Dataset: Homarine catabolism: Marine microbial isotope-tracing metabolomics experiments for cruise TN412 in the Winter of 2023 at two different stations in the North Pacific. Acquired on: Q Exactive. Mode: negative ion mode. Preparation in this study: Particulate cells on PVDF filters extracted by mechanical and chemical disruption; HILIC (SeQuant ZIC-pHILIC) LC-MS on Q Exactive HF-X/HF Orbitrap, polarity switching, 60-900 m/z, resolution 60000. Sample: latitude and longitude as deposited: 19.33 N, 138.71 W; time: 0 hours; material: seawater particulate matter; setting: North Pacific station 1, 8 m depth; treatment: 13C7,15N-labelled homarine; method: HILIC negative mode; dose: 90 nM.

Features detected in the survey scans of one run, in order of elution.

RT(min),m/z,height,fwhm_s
20.79,148.062,8.0e4,60
20.79,129.030,8.0e4,23
20.79,199.073,7.8e4,97
20.79,93.019,5.1e4,20
20.79,64.005,4.8e4,9
20.80,61.017,1.3e5,6
20.80,253.924,4.7e4,10
20.80,131.060,4.6e4,6
20.85,124.039,6.8e4,16
20.85,112.003,5.7e4,23
20.85,117.928,5.4e4,79
20.85,174.041,5.2e4,16
20.86,76.990,3.8e5,75
20.88,117.091,5.0e4,8
20.88,258.100,4.5e4,6
20.89,156.056,1.1e5,56
20.89,176.065,6.3e4,19
20.89,239.105,5.7e4,56
20.89,218.104,5.4e4,26
20.91,141.001,9.3e4,24
20.91,61.004,6.2e4,31
20.91,108.027,4.9e4,13
20.91,82.048,4.8e4,16
20.93,107.037,1.1e5,30
20.93,215.094,7.1e4,34
20.93,69.016,6.7e4,15
20.93,144.019,6.7e4,38
20.93,215.068,4.8e4,74
20.93,144.043,4.5e4,14
20.93,122.024,4.4e4,23
20.94,85.040,9.4e4,26
20.94,153.030,6.8e4,19
20.94,80.024,5.5e4,11
20.96,89.013,2.9e5,62
20.96,100.039,1.5e5,72
20.97,135.038,6.7e4,35
20.97,96.032,5.2e4,31
20.97,149.071,4.9e4,26
20.97,190.081,4.6e4,17
20.99,108.044,8.3e4,23
21.00,173.046,2.7e5,98
21.00,198.078,2.3e5,66
21.00,188.057,1.6e5,41
21.00,154.061,1.5e5,31
21.00,137.046,1.5e5,43
21.00,168.077,7.9e4,13
21.00,139.062,7.0e4,70
21.00,192.077,6.8e4,85
21.00,182.056,6.5e4,15
21.00,160.070,6.3e4,35
21.00,182.047,6.2e4,19
21.00,122.054,6.1e4,32
21.00,167.045,5.9e4,16
21.00,145.040,5.8e4,9
21.00,107.060,5.8e4,23
21.00,68.024,4.9e4,15
21.00,258.100,4.8e4,13
21.00,217.084,4.8e4,19
21.03,121.028,1.0e5,6
21.03,212.018,4.7e4,29
21.05,72.992,1.1e5,79
21.05,170.046,6.7e4,24
21.05,246.100,4.9e4,19
21.05,163.051,4.9e4,25
21.05,170.072,4.4e4,14
21.06,78.918,5.3e4,35
21.08,76.987,4.9e5,18
21.08,111.936,4.5e4,38
21.10,111.055,4.2e5,65
21.10,186.078,3.2e5,170
21.10,202.073,2.4e5,121
21.10,108.039,1.4e5,17
21.10,206.068,6.7e4,30
21.10,197.083,6.2e4,8
21.10,180.041,5.9e4,80
21.10,123.067,5.8e4,35
21.10,93.020,5.7e4,12
21.10,187.073,5.7e4,7
21.10,163.070,5.2e4,14
21.11,76.003,1.4e5,19
21.11,219.088,8.3e4,32
21.11,198.956,6.8e4,10
21.11,103.029,6.2e4,19
21.11,242.105,5.5e4,25
21.11,221.068,4.3e4,10
21.13,158.054,5.1e4,42
21.14,71.013,7.4e4,6
21.16,112.039,1.2e5,52
21.16,213.089,8.3e4,5
21.16,155.045,8.0e4,27
21.16,69.016,7.7e4,61
21.16,164.057,6.7e4,54
21.17,135.944,5.1e5,173
21.17,122.071,7.9e4,26
21.17,152.082,4.4e4,7
21.22,128.034,5.8e4,48
21.23,139.050,2.0e5,96
21.23,141.066,9.1e4,21
21.23,93.028,6.6e4,109
21.23,137.071,6.1e4,64
21.23,221.943,5.0e4,9
21.25,72.008,1.2e5,53
21.25,176.046,1.2e5,114
21.25,109.941,1.2e5,14
21.25,116.034,6.7e4,51
21.25,312.398,5.9e4,14
21.25,230.068,5.7e4,12
21.25,124.014,5.3e4,39
21.27,255.923,4.6e4,7
21.28,253.924,5.1e4,15
21.28,215.093,4.6e4,14
21.30,224.094,4.6e4,6
21.31,119.043,5.6e4,68
21.33,258.944,6.2e4,11
21.33,182.047,4.8e4,8
21.33,165.066,4.4e4,9
21.34,61.002,1.9e5,6
21.34,61.027,8.5e4,64
21.36,191.093,1.1e5,12
21.36,185.046,9.8e4,19
21.36,103.029,6.7e4,15
21.36,189.041,6.0e4,49
21.36,92.026,5.9e4,7
21.36,153.066,5.8e4,64
21.36,173.977,5.7e4,9
21.36,186.933,4.7e4,6
21.37,95.060,1.0e5,37
21.40,146.054,1.2e5,37
21.40,152.983,5.6e4,12
21.40,239.105,5.5e4,14
21.40,102.055,4.6e4,10
21.42,212.132,5.0e4,42
21.43,119.035,9.0e4,74
21.43,92.013,7.2e4,25
21.43,181.072,6.5e4,22
21.43,126.019,5.7e4,62
21.43,311.897,5.3e4,12
21.43,234.099,4.5e4,8
21.43,186.067,4.4e4,10
21.45,191.057,1.4e5,126
21.45,220.944,7.1e4,60
21.47,121.028,1.1e5,30
21.48,158.963,5.3e4,6
21.50,137.940,2.2e5,165
21.50,126.066,5.4e4,23
21.53,117.091,6.0e4,24
21.53,61.037,5.3e4,5
21.54,141.001,1.1e5,59
21.54,164.065,7.0e4,31
21.54,112.998,4.7e4,9
21.54,102.019,4.4e4,32
21.56,61.017,1.5e5,23
21.56,255.923,5.9e4,18
21.56,157.011,5.0e4,14
21.56,186.933,4.6e4,8
21.57,125.035,4.7e5,116
21.57,177.078,3.5e5,31
21.57,160.051,3.4e5,31
21.57,146.035,2.8e5,31
21.57,120.019,2.4e5,31
21.57,179.057,1.8e5,31
21.57,158.046,1.5e5,31
21.57,126.030,1.1e5,31
21.57,84.008,1.1e5,55
21.57,180.077,1.1e5,21
21.57,176.057,1.0e5,7
21.57,131.043,7.7e4,76
21.57,156.041,6.7e4,48
21.57,240.089,6.0e4,40
21.57,68.024,5.8e4,12
21.57,145.040,5.8e4,16
21.57,103.029,4.9e4,8
21.57,151.039,4.5e4,15
21.57,231.088,4.5e4,9
21.59,61.017,2.9e5,9
21.59,61.002,2.0e5,7
21.59,174.067,1.7e5,31
21.59,174.078,1.1e5,30
21.59,143.045,4.8e4,10
21.62,244.084,6.1e4,28
21.62,249.970,4.6e4,18
21.64,124.059,4.9e4,7
21.65,196.062,1.1e5,73
21.65,163.051,6.3e4,29
21.65,211.073,6.2e4,30
21.65,215.094,5.9e4,27
21.65,158.054,5.8e4,6
21.65,129.045,5.2e4,56
21.67,73.016,3.0e5,6
21.67,214.081,1.6e5,138
21.67,118.004,7.2e4,27
21.68,162.066,4.3e5,131
21.68,187.062,3.2e5,31
21.68,161.046,3.2e5,31
21.68,172.062,2.4e5,31
21.68,164.046,2.4e5,50
21.68,134.071,1.8e5,31
21.68,147.030,1.5e5,30
21.68,151.050,1.4e5,31
21.68,217.073,8.9e4,7
21.68,66.017,8.1e4,122
21.68,63.999,7.4e4,154
21.68,170.047,6.2e4,7
21.68,107.060,5.7e4,18
21.68,186.067,5.3e4,17
21.68,154.025,5.3e4,14
21.70,110.043,1.8e5,90
21.70,110.024,1.3e5,85
21.70,142.040,1.2e5,18
21.70,147.055,1.0e5,36
21.70,162.078,1.0e5,21
21.70,162.030,9.0e4,36
21.70,226.073,8.4e4,20
21.70,207.088,8.1e4,27
21.70,255.100,7.4e4,30
21.70,93.019,6.2e4,28
21.70,234.099,5.7e4,7
21.70,152.983,5.5e4,12
21.70,187.073,4.6e4,19
21.71,69.008,3.5e5,31
21.71,146.046,6.9e4,43
21.71,239.105,5.6e4,19
21.73,111.019,3.8e5,31
21.73,84.019,2.0e5,29
21.73,127.050,1.9e5,37
21.73,79.029,1.5e5,31
21.73,84.027,1.4e5,109
21.73,125.071,6.6e4,118
21.73,124.014,5.7e4,25
21.73,110.037,5.2e4,8
21.73,152.082,5.1e4,21
21.73,206.068,5.0e4,11
21.74,98.024,4.3e5,112
21.74,152.046,2.5e5,31
21.74,96.008,2.3e5,31
21.74,123.019,1.8e5,31
21.74,94.004,1.8e5,29
21.74,210.059,1.5e5,36
21.74,92.032,1.4e5,32
21.74,115.014,9.9e4,30
21.74,127.014,5.4e4,28
21.74,242.105,5.4e4,11
21.76,193.073,1.5e5,31
21.76,100.003,9.4e4,69
21.76,182.056,7.1e4,61
21.76,111.936,5.6e4,38
21.76,174.041,5.3e4,22
21.76,227.105,4.5e4,17
21.77,121.028,1.2e5,26
21.77,72.992,1.1e5,30
21.77,149.054,8.7e4,33
21.77,144.019,5.7e4,42
21.77,237.089,4.7e4,20
21.77,61.988,4.7e4,6
21.77,209.067,4.5e4,12
21.77,165.066,4.4e4,8
21.79,61.001,3.3e5,14
21.79,205.073,1.4e5,31
21.79,149.035,9.8e4,73
21.79,61.036,7.3e4,29
21.79,99.055,6.4e4,30
21.79,257.116,4.7e4,16
21.80,97.040,4.6e5,75
21.80,189.078,3.5e5,158
21.80,137.035,3.0e5,42
21.80,98.035,2.3e5,31
21.80,135.055,2.2e5,127
21.80,150.030,1.8e5,31
21.80,165.077,1.7e5,25
21.80,135.030,1.7e5,33
21.80,178.062,1.7e5,126
21.80,107.037,1.2e5,19
21.80,112.039,1.2e5,31
21.80,177.041,9.5e4,31
21.80,85.003,8.8e4,23
21.80,101.034,8.1e4,38
21.80,190.062,8.0e4,33
21.80,96.019,7.5e4,52
21.80,220.084,7.5e4,38
21.80,112.051,7.3e4,55
21.80,168.041,7.2e4,30
21.80,229.084,7.2e4,34
21.80,139.014,6.2e4,8
21.80,246.100,5.7e4,14
21.80,108.032,5.4e4,31
21.80,137.071,5.3e4,23
21.80,141.020,5.2e4,23
21.82,119.024,3.1e5,31
21.82,99.019,3.0e5,129
21.82,94.040,1.0e5,32
21.82,96.044,6.0e4,55
21.82,103.029,4.8e4,19
21.82,96.032,4.5e4,23
21.82,143.045,4.4e4,18
21.82,112.003,4.4e4,35
21.83,133.040,3.0e5,31
21.83,67.029,2.9e5,131
21.83,94.029,2.3e5,44
21.83,161.082,1.5e5,31
21.83,135.019,1.0e5,25
21.83,218.105,5.7e4,23
21.83,215.068,4.8e4,22
21.83,167.045,4.5e4,6
21.83,212.017,4.4e4,98
21.85,113.035,2.4e5,31
21.85,218.068,7.6e4,30
21.85,160.070,6.4e4,24
21.85,172.070,5.7e4,30
21.88,83.032,5.7e4,9
21.88,170.046,5.6e4,16
21.88,224.094,4.9e4,13
21.88,163.070,4.4e4,11
21.90,93.033,2.6e5,44
21.90,120.032,5.3e4,9
21.90,117.091,4.8e4,19
21.90,61.988,4.7e4,15
21.91,61.017,2.2e5,10
21.91,199.062,1.1e5,30
21.91,167.057,7.8e4,31
21.91,109.003,7.1e4,22
21.91,123.067,6.5e4,8
21.91,240.089,6.4e4,16
21.91,230.068,5.8e4,34
21.91,149.082,5.7e4,19
21.91,119.048,5.2e4,43
21.91,206.068,5.0e4,12
21.91,102.055,4.9e4,24
21.91,108.027,4.4e4,18
21.93,189.041,6.1e4,24
21.94,220.944,6.2e4,93
21.94,215.009,4.6e4,6
21.96,114.019,1.8e5,152
21.96,232.084,9.2e4,24
21.96,61.004,7.5e4,16
21.96,115.050,7.3e4,42
21.96,163.050,6.2e4,4
21.96,80.000,6.0e4,13
21.96,167.045,5.6e4,5
21.96,180.041,5.1e4,5
21.96,242.105,5.0e4,12
21.97,149.046,4.2e5,158
21.97,166.061,2.4e5,131
21.97,140.046,2.3e5,90
21.97,138.030,2.0e5,6
21.97,104.024,1.7e5,30
21.97,117.020,1.7e5,30
21.97,76.003,1.5e5,31
21.97,159.030,1.1e5,34
21.97,97.003,9.3e4,31
21.97,123.030,9.0e4,6
21.97,116.034,5.7e4,20
21.97,124.059,4.7e4,8
21.99,234.099,4.5e4,6
22.00,157.011,5.1e4,9
22.04,184.937,1.1e5,81
22.04,256.423,4.4e4,15
22.08,311.897,6.7e4,33
22.10,76.987,2.0e5,5
22.10,158.963,5.4e4,6
22.11,253.924,6.1e4,23
22.16,61.017,2.5e5,10
22.17,221.445,4.5e4,16
22.29,61.017,1.4e5,16
22.32,168.077,5.0e4,6
22.33,255.100,5.0e4,13
22.33,208.949,4.4e4,26
22.35,139.050,1.4e5,8
22.35,123.067,6.1e4,16
22.35,156.041,5.5e4,5
22.35,164.057,4.8e4,6
22.36,61.036,8.0e4,82
22.36,126.066,6.3e4,6
22.36,146.046,6.2e4,6
22.38,61.017,2.5e5,6
22.38,127.050,1.2e5,7
22.39,94.992,3.6e5,181
22.39,119.043,5.2e4,23
22.39,137.071,4.7e4,14
22.42,158.054,5.8e4,8
22.47,61.017,1.2e5,7
22.47,283.637,4.5e4,88
22.49,183.067,9.0e4,28
22.49,169.051,7.7e4,16
22.49,117.928,5.9e4,7
22.49,124.047,4.8e4,14
22.50,172.062,2.4e5,42
22.50,230.105,7.0e4,25
22.50,153.066,5.9e4,55
22.50,141.020,4.6e4,12
22.52,159.067,4.6e5,46
22.52,162.066,3.8e5,58
22.52,138.066,3.6e5,36
22.52,146.071,2.2e5,19
22.52,96.056,2.1e5,47
22.52,110.043,1.7e5,9
22.52,117.020,1.6e5,33
22.52,201.078,1.5e5,67
22.52,137.046,1.5e5,23
22.52,198.078,1.5e5,34
22.52,188.057,1.4e5,58
